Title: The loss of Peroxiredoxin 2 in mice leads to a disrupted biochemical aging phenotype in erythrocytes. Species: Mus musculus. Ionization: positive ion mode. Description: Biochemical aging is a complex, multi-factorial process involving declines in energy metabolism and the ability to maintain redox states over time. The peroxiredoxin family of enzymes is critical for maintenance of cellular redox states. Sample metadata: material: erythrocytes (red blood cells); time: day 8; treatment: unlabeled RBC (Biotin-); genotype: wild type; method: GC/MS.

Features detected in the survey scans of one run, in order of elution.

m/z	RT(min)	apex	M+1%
79.0	3.55	9.6e4	-
67.1	3.55	6.3e4	-
126.9	3.55	6.1e4	-
66.5	3.55	7.2e4	-
81.8	3.55	6.0e4	-
187.6	3.56	1.7e5	-
176.4	3.57	5.9e4	-
283.1	3.57	6.4e4	-
91.1	3.57	8.7e4	-
79.2	3.58	6.7e4	-
118.2	3.58	1.4e5	-
96.1	3.58	1.1e5	-
78.6	3.58	7.0e4	-
143.3	3.59	9.3e4	-
131.4	3.59	8.1e4	-
129.1	3.59	1.1e5	-
78.0	3.60	8.4e4	-
148.2	3.60	1.7e5	-
281.4	3.60	1.3e5	-
95.3	3.62	9.3e4	-
104.9	3.62	2.9e5	-
120.1	3.62	2.7e5	-
105.2	3.62	2.1e5	11
66.1	3.62	8.9e4	-
103.1	3.63	8.5e4	-
70.1	3.65	2.5e5	-
56.1	3.65	2.9e5	-
85.1	3.65	1.3e5	-
57.1	3.66	2.0e5	-
157.5	3.66	9.5e4	-
54.2	3.66	8.4e4	-
173.2	3.66	2.5e5	12
100.1	3.66	2.4e5	-
101.2	3.66	1.3e5	-
157.0	3.66	1.2e5	-
102.0	3.67	1.4e5	-
115.2	3.67	8.8e4	-
156.3	3.67	8.2e4	-
172.2	3.67	8.1e4	-
114.1	3.67	5.8e4	-
